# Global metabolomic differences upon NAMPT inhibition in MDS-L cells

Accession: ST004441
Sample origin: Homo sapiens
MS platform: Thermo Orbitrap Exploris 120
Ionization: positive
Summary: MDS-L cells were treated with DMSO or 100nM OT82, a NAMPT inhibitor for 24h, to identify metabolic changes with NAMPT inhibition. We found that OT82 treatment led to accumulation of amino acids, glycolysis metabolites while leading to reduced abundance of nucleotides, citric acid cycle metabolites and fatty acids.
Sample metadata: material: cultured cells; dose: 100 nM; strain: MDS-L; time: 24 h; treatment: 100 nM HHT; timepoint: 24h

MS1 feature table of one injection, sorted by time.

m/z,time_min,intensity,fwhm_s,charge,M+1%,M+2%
201.976,3.90,1.8e5,3,-,-,-
120.526,3.90,1.7e5,6,-,-,-
721.193,3.90,1.7e5,2,-,-,-
93.004,3.90,3.1e5,8,-,-,-
247.468,3.90,1.4e5,2,-,-,-
189.980,3.90,1.2e5,3,-,-,-
102.010,3.91,2.4e5,6,-,-,-
110.009,3.91,2.0e5,8,-,-,-
249.913,3.91,1.5e5,5,-,-,-
169.006,3.91,1.4e5,8,-,-,-
284.911,3.91,4.2e5,5,-,-,-
100.112,3.91,9.3e4,2,-,-,-
236.957,3.91,8.6e4,1,-,-,-
199.975,3.92,1.4e5,10,-,-,-
286.906,3.92,1.7e5,5,-,-,-
94.003,3.92,1.5e5,6,-,-,-
114.517,3.92,2.3e5,5,-,-,-
260.895,3.92,1.6e5,6,-,-,-
169.997,3.93,9.6e4,4,-,-,-
266.938,3.93,1.5e5,5,-,-,-
118.029,3.93,1.5e5,4,-,-,-
193.999,3.93,1.1e5,1,-,-,-
145.954,3.93,1.0e5,4,-,-,-
257.899,3.93,9.9e4,3,-,-,-
165.983,3.94,4.5e5,11,-,-,-
138.495,3.94,1.6e5,11,-,-,-
354.841,3.94,1.6e5,6,-,-,-
281.914,3.94,1.4e5,5,-,-,-
224.992,3.94,1.2e5,11,-,-,-
83.038,3.94,1.4e5,10,-,-,-
269.138,3.94,1.0e5,4,-,-,-
242.884,3.95,2.1e5,8,-,-,-
239.889,3.95,1.7e5,8,-,-,-
131.035,3.95,1.6e5,3,-,-,-
261.465,3.95,1.3e5,8,-,-,-
420.788,3.95,1.3e5,8,-,-,-
301.887,3.95,1.2e5,2,-,-,-
130.978,3.95,1.0e5,3,-,-,-
142.991,3.96,1.2e5,12,-,-,-
254.915,3.96,1.8e5,9,-,-,-
119.026,3.96,1.4e5,11,-,-,-
163.491,3.96,9.7e4,3,-,-,-
145.035,3.97,3.4e5,26,-,-,-
98.016,3.97,2.5e5,5,-,-,-
154.486,3.97,1.1e5,7,-,-,-
153.959,3.97,9.1e4,5,-,-,-
132.975,3.97,1.5e5,16,-,-,-
119.517,3.97,1.4e5,4,-,-,-
113.518,3.97,1.2e5,3,-,-,-
249.593,3.97,1.2e5,4,-,-,-
170.961,3.97,1.2e5,4,-,-,-
115.527,3.97,1.2e5,5,-,-,-
131.930,3.98,2.2e5,9,-,-,-
213.983,3.98,1.6e5,6,-,-,-
387.814,3.98,1.2e5,9,-,-,-
78.500,3.98,1.1e5,4,-,-,-
130.979,3.98,1.1e5,2,-,-,-
118.016,3.98,1.0e5,5,-,-,-
103.009,3.98,9.6e4,7,-,-,-
102.509,3.98,6.9e4,2,-,-,-
174.953,3.98,4.6e5,8,-,-,-
183.021,3.98,3.1e5,17,-,-,-
131.035,3.98,2.2e5,2,-,-,-
129.536,3.98,1.9e5,7,-,-,-
203.081,3.98,1.7e5,7,-,-,-
249.957,3.98,1.7e5,2,-,-,-
69.495,3.98,1.5e5,2,-,-,-
199.029,3.98,1.4e5,12,-,-,-
170.488,3.98,1.1e5,3,-,-,-
249.939,3.99,2.1e5,15,-,-,-
175.492,3.99,2.0e5,10,-,-,-
247.468,3.99,1.7e5,6,-,-,-
184.989,3.99,1.5e5,4,-,-,-
193.999,3.99,1.2e5,11,-,-,-
140.041,3.99,1.2e5,3,-,-,-
69.994,3.99,1.5e5,10,-,-,-
89.003,3.99,1.4e5,6,-,-,-
158.972,3.99,1.3e5,4,-,-,-
177.980,3.99,1.2e5,7,-,-,-
117.530,4.00,3.4e5,16,-,-,-
77.001,4.00,2.4e5,4,-,-,-
196.997,4.00,1.3e5,6,-,-,-
135.970,4.00,9.1e4,8,-,-,-
163.990,4.00,2.5e5,2,-,-,-
145.985,4.00,1.7e5,5,-,-,-
138.480,4.01,4.5e5,16,-,-,-
98.016,4.01,4.1e5,3,-,-,-
113.029,4.01,2.5e5,5,-,-,-
67.996,4.01,1.7e5,4,-,-,-
235.960,4.01,1.5e5,3,-,-,-
122.964,4.01,1.4e5,10,-,-,-
106.022,4.01,9.6e4,5,-,-,-
125.536,4.01,2.5e5,9,-,-,-
131.035,4.01,2.0e5,1,-,-,-
160.972,4.01,1.9e5,13,-,-,-
285.400,4.01,1.3e5,4,-,-,-
119.536,4.01,1.0e5,6,-,-,-
92.504,4.01,1.0e5,2,-,-,-
109.516,4.01,9.9e4,5,-,-,-
168.976,4.01,7.8e4,2,-,-,-
111.023,4.01,4.0e5,7,-,-,-
157.974,4.01,2.9e5,16,-,-,-
203.086,4.01,1.9e5,7,-,-,-
119.523,4.01,1.8e5,5,-,-,-
201.991,4.01,1.7e5,11,-,-,-
193.504,4.01,1.3e5,2,-,-,-
169.002,4.01,1.2e5,5,-,-,-
108.962,4.01,9.5e4,5,-,-,-
709.934,4.01,8.4e4,2,-,-,-
152.489,4.01,8.0e4,2,-,-,-
234.957,4.02,4.7e5,24,-,-,-
89.011,4.02,3.1e5,5,-,-,-
96.011,4.02,1.9e5,4,-,-,-
211.941,4.02,1.3e5,28,-,-,-
114.961,4.02,1.3e5,8,-,-,-
94.547,4.02,1.1e5,2,-,-,-
94.003,4.02,1.1e5,3,-,-,-
100.112,4.02,1.1e5,6,-,-,-
196.994,4.02,2.4e5,6,-,-,-
155.987,4.02,2.2e5,14,-,-,-
138.980,4.02,1.4e5,7,-,-,-
177.981,4.02,1.2e5,4,-,-,-
145.954,4.02,9.1e4,11,-,-,-
130.978,4.02,6.8e4,2,-,-,-
129.979,4.03,3.0e5,14,-,-,-
181.996,4.03,2.8e5,8,-,-,-
249.593,4.03,1.2e5,3,-,-,-
147.984,4.03,1.0e5,4,-,-,-
119.957,4.03,9.4e4,12,-,-,-
105.517,4.03,9.2e4,3,-,-,-
137.964,4.03,9.2e4,5,-,-,-
167.013,4.03,4.7e5,5,-,-,-
100.014,4.03,3.3e5,4,-,-,-
183.982,4.03,1.9e5,6,-,-,-
131.035,4.03,1.8e5,3,-,-,-
72.937,4.03,1.6e5,5,-,-,-
123.964,4.03,1.4e5,3,-,-,-
173.985,4.03,1.1e5,8,-,-,-
110.009,4.03,1.1e5,2,-,-,-
103.956,4.03,9.9e4,9,-,-,-
233.470,4.03,9.2e4,3,-,-,-
117.982,4.03,8.3e4,6,-,-,-
158.993,4.03,7.9e4,5,-,-,-
110.004,4.03,6.5e4,5,-,-,-
359.819,4.04,1.8e5,9,-,-,-
188.000,4.04,1.6e5,11,-,-,-
104.031,4.04,1.1e5,2,-,-,-
270.887,4.04,1.0e5,3,-,-,-
97.017,4.04,5.5e4,2,-,-,-
97.991,4.04,5.2e4,2,-,-,-
97.969,4.04,2.2e5,20,-,-,-
163.991,4.04,2.1e5,4,-,-,-
163.984,4.04,1.9e5,3,-,-,-
155.974,4.04,1.9e5,26,-,-,-
286.892,4.04,1.3e5,8,-,-,-
290.913,4.04,1.1e5,12,-,-,-
295.871,4.04,8.5e4,8,-,-,-
251.929,4.04,6.6e4,3,-,-,-
464.723,4.04,6.1e4,2,-,-,-
193.930,4.05,3.5e5,18,-,-,-
98.016,4.05,3.1e5,2,-,-,-
285.894,4.05,2.9e5,11,-,-,-
273.892,4.05,1.2e5,3,-,-,-
140.981,4.05,1.2e5,11,-,-,-
163.491,4.05,8.2e4,7,-,-,-
238.462,4.05,6.6e4,1,-,-,-
101.020,4.05,6.4e4,2,-,-,-
200.996,4.05,4.0e5,19,-,-,-
127.979,4.05,2.0e5,21,-,-,-
326.920,4.05,1.8e5,14,-,-,-
313.929,4.05,1.2e5,12,-,-,-
327.919,4.05,6.2e4,4,-,-,-
100.014,4.06,3.2e5,2,-,-,-
126.987,4.06,1.5e5,2,-,-,-
158.972,4.06,1.5e5,4,-,-,-
249.957,4.06,1.2e5,7,-,-,-
261.491,4.06,9.3e4,9,-,-,-
156.994,4.06,7.5e4,4,-,-,-
153.998,4.06,7.5e4,5,-,-,-
252.400,4.06,7.1e4,3,-,-,-
108.962,4.06,6.5e4,4,-,-,-
107.518,4.06,3.4e5,14,-,-,-
318.887,4.06,1.9e5,11,-,-,-
113.518,4.06,1.3e5,4,-,-,-
104.542,4.06,9.7e4,5,-,-,-
143.963,4.06,6.6e4,11,-,-,-
174.957,4.06,6.1e4,2,-,-,-
72.937,4.06,1.6e5,3,-,-,-
143.959,4.06,1.5e5,3,-,-,-
213.983,4.06,9.5e4,5,-,-,-
130.979,4.06,8.8e4,3,-,-,-
326.937,4.06,7.5e4,5,-,-,-
213.946,4.07,2.3e5,6,-,-,-
117.028,4.07,1.8e5,2,-,-,-
247.943,4.07,1.7e5,7,-,-,-
351.436,4.07,1.7e5,4,-,-,-
96.011,4.07,1.3e5,2,-,-,-
78.499,4.07,1.1e5,8,-,-,-
172.991,4.07,1.0e5,7,-,-,-
160.984,4.07,1.0e5,8,-,-,-
302.916,4.07,9.7e4,7,-,-,-
285.399,4.07,9.2e4,2,-,-,-
123.055,4.07,6.0e4,2,-,-,-
137.987,4.07,4.1e5,11,-,-,-
141.995,4.07,2.8e5,18,-,-,-
369.460,4.07,1.0e5,6,-,-,-
128.071,4.07,8.9e4,2,-,-,-
115.979,4.07,8.5e4,4,-,-,-
74.060,4.07,8.3e4,5,-,-,-
255.232,4.07,6.6e4,3,-,-,-
320.884,4.07,6.3e4,3,-,-,-
348.947,4.08,2.2e5,9,-,-,-
456.168,4.08,1.7e5,8,-,-,-
350.933,4.08,1.4e5,5,-,-,-
82.022,4.08,1.4e5,2,-,-,-
246.862,4.08,1.2e5,6,-,-,-
201.973,4.08,6.9e4,7,-,-,-
173.978,4.08,6.4e4,2,-,-,-
168.976,4.08,6.1e4,4,-,-,-
149.988,4.08,4.6e5,2,-,-,-
131.035,4.08,1.5e5,1,-,-,-
170.488,4.08,1.4e5,2,-,-,-
132.978,4.08,1.3e5,17,-,-,-
83.039,4.08,8.5e4,3,-,-,-
264.873,4.08,7.5e4,9,-,-,-
226.012,4.08,5.8e4,2,-,-,-
89.497,4.08,5.3e4,2,-,-,-
321.987,4.09,3.1e5,11,-,-,-
100.932,4.09,1.4e5,13,-,-,-
78.999,4.09,1.2e5,10,-,-,-
106.022,4.09,1.0e5,4,-,-,-
102.010,4.09,1.0e5,6,-,-,-
170.961,4.09,7.9e4,4,-,-,-
106.520,4.09,6.1e4,4,-,-,-
225.987,4.09,5.9e4,3,-,-,-
109.515,4.09,1.1e5,6,-,-,-
303.904,4.09,1.1e5,4,-,-,-
336.803,4.09,9.8e4,8,-,-,-
182.496,4.09,8.9e4,3,-,-,-
129.536,4.09,7.3e4,2,-,-,-
90.948,4.09,6.0e4,2,-,-,-
101.096,4.09,4.9e4,5,-,-,-
156.976,4.10,2.3e5,8,-,-,-
358.454,4.10,1.2e5,4,-,-,-
89.003,4.10,1.1e5,5,-,-,-
270.619,4.10,9.1e4,8,-,-,-
120.526,4.10,8.4e4,14,-,-,-
606.921,4.10,2.3e5,21,-,-,-
169.977,4.10,1.8e5,11,-,-,-
69.495,4.10,1.2e5,3,-,-,-
190.004,4.10,9.4e4,5,-,-,-
193.504,4.10,8.6e4,4,-,-,-
277.905,4.10,7.8e4,9,-,-,-
119.517,4.10,1.4e5,6,-,-,-
72.937,4.10,1.3e5,9,-,-,-
160.970,4.10,1.2e5,12,-,-,-
168.484,4.10,1.1e5,5,-,-,-
272.914,4.10,1.0e5,6,-,-,-
178.086,4.10,6.9e4,2,-,-,-
137.964,4.10,6.5e4,3,-,-,-
110.049,4.10,5.2e4,3,-,-,-
149.988,4.11,3.7e5,2,-,-,-
142.956,4.11,8.8e4,2,-,-,-
115.968,4.11,8.1e4,5,-,-,-
200.991,4.11,7.7e4,3,-,-,-
122.019,4.11,5.2e4,1,-,-,-
357.952,4.11,4.3e5,9,-,-,-
167.013,4.11,4.3e5,4,-,-,-
300.921,4.11,1.3e5,10,-,-,-
359.938,4.11,8.8e4,9,-,-,-
318.792,4.11,8.1e4,4,-,-,-
328.434,4.11,6.0e4,3,-,-,-
299.913,4.12,3.0e5,12,-,-,-
98.016,4.12,2.7e5,2,-,-,-
111.530,4.12,1.9e5,3,-,-,-
166.991,4.12,1.3e5,10,-,-,-
143.959,4.12,1.3e5,2,-,-,-
154.979,4.12,1.2e5,2,-,-,-
294.863,4.12,9.6e4,5,-,-,-
165.994,4.12,9.0e4,13,-,-,-
98.499,4.12,6.5e4,4,-,-,-
195.102,4.12,6.4e4,3,-,-,-
201.976,4.12,5.8e4,4,-,-,-
371.950,4.12,1.5e5,11,-,-,-
235.960,4.12,1.2e5,6,-,-,-
117.028,4.12,1.2e5,3,-,-,-
318.908,4.12,9.1e4,3,-,-,-
131.035,4.12,8.9e4,6,-,-,-
123.055,4.12,8.0e4,8,-,-,-
104.522,4.12,7.9e4,3,-,-,-
157.994,4.12,7.3e4,2,-,-,-
148.472,4.12,6.6e4,4,-,-,-
109.991,4.12,6.4e4,2,-,-,-
201.984,4.12,6.1e4,9,-,-,-
90.005,4.13,4.7e5,10,-,-,-
147.970,4.13,4.7e5,10,-,-,-
301.474,4.13,4.2e5,16,-,-,-
197.001,4.13,1.1e5,6,-,-,-
90.510,4.13,9.0e4,3,-,-,-
336.935,4.13,8.3e4,7,-,-,-
147.984,4.13,6.5e4,4,-,-,-
271.895,4.13,5.7e4,8,-,-,-
258.886,4.13,1.1e5,13,-,-,-
89.002,4.13,9.1e4,3,-,-,-
302.896,4.13,9.0e4,9,-,-,-
200.990,4.13,8.8e4,4,-,-,-
167.987,4.13,7.1e4,2,-,-,-
98.487,4.13,7.0e4,5,-,-,-
156.994,4.13,6.1e4,7,-,-,-
130.086,4.13,5.9e4,5,-,-,-
130.979,4.13,5.8e4,1,-,-,-
149.988,4.14,4.0e5,2,-,-,-
160.006,4.14,2.4e5,18,-,-,-
173.989,4.14,1.4e5,5,-,-,-
172.996,4.14,9.1e4,8,-,-,-
199.949,4.14,6.9e4,4,-,-,-
275.889,4.14,6.8e4,1,-,-,-
133.927,4.14,5.3e4,2,-,-,-
407.820,4.14,4.4e4,2,-,-,-
331.916,4.14,3.9e4,2,-,-,-
371.446,4.14,7.0e4,6,-,-,-
270.283,4.14,6.8e4,2,-,-,-
132.035,4.14,5.5e4,3,-,-,-
98.016,4.15,2.6e5,2,-,-,-
161.970,4.15,1.2e5,5,-,-,-
115.522,4.15,7.7e4,3,-,-,-
278.897,4.15,7.4e4,2,-,-,-
277.860,4.15,7.4e4,3,-,-,-
160.984,4.15,6.7e4,2,-,-,-
173.978,4.15,6.6e4,15,-,-,-
114.092,4.15,4.7e4,2,-,-,-
326.937,4.15,4.7e4,4,-,-,-
107.522,4.15,4.2e4,2,-,-,-
114.972,4.15,3.8e5,5,-,-,-
113.029,4.15,2.1e5,4,-,-,-
160.964,4.15,8.4e4,13,-,-,-
94.003,4.15,7.2e4,2,-,-,-
102.092,4.15,5.1e4,3,-,-,-
91.505,4.15,4.5e5,6,-,-,-
100.014,4.15,3.0e5,5,-,-,-
143.959,4.15,1.5e5,1,-,-,-
169.998,4.15,1.4e5,12,-,-,-
289.966,4.15,1.3e5,7,-,-,-
188.458,4.15,8.7e4,3,-,-,-
238.928,4.15,6.7e4,3,-,-,-
97.992,4.15,4.0e4,2,-,-,-
203.081,4.16,2.4e5,15,-,-,-
108.015,4.16,2.0e5,5,-,-,-
227.983,4.16,2.0e5,15,-,-,-
158.154,4.16,1.8e5,10,-,-,-
297.917,4.16,5.3e4,5,-,-,-
122.019,4.16,4.9e4,3,-,-,-
260.895,4.16,4.9e4,3,-,-,-
272.902,4.16,4.7e4,4,-,-,-
274.901,4.16,8.3e4,12,-,-,-
214.004,4.16,7.1e4,11,-,-,-
195.102,4.16,6.8e4,6,-,-,-
347.949,4.16,5.4e4,1,-,-,-
261.465,4.16,5.3e4,2,-,-,-
102.553,4.16,5.2e4,4,-,-,-
98.529,4.16,4.6e4,2,-,-,-
149.988,4.17,3.5e5,4,-,-,-
96.961,4.17,1.9e5,19,-,-,-
101.012,4.17,1.5e5,2,-,-,-
357.448,4.17,1.1e5,10,-,-,-
89.003,4.17,7.9e4,5,-,-,-
117.982,4.17,7.1e4,6,-,-,-
98.498,4.17,4.5e4,2,-,-,-
226.012,4.17,4.3e4,4,-,-,-
78.500,4.17,1.3e5,2,-,-,-
306.892,4.17,7.5e4,7,-,-,-
146.973,4.17,7.2e4,7,-,-,-
201.008,4.17,7.0e4,5,-,-,-
92.014,4.17,6.7e4,4,-,-,-
189.008,4.17,6.2e4,6,-,-,-
356.955,4.17,6.0e4,1,-,-,-
177.974,4.17,5.6e4,3,-,-,-
311.453,4.17,5.3e4,3,-,-,-
186.076,4.17,4.3e4,2,-,-,-
107.020,4.18,3.6e5,13,-,-,-
404.816,4.18,1.2e5,12,-,-,-
350.933,4.18,1.1e5,3,-,-,-
94.547,4.18,9.0e4,7,-,-,-
120.026,4.18,8.6e4,5,-,-,-
74.531,4.18,4.7e4,2,-,-,-
98.495,4.18,4.6e4,2,-,-,-
178.086,4.18,4.4e4,2,-,-,-
167.013,4.18,3.1e5,13,-,-,-
98.016,4.18,2.4e5,2,-,-,-
149.956,4.18,1.1e5,2,-,-,-
101.020,4.18,9.5e4,5,-,-,-
114.526,4.18,9.4e4,2,-,-,-
441.189,4.18,7.3e4,16,-,-,-
118.017,4.18,4.3e4,4,-,-,-
112.520,4.19,3.2e5,5,-,-,-
96.011,4.19,8.2e4,2,-,-,-
154.486,4.19,8.1e4,5,-,-,-
288.889,4.19,6.9e4,8,-,-,-
249.970,4.19,5.6e4,4,-,-,-
163.965,4.19,5.4e4,6,-,-,-
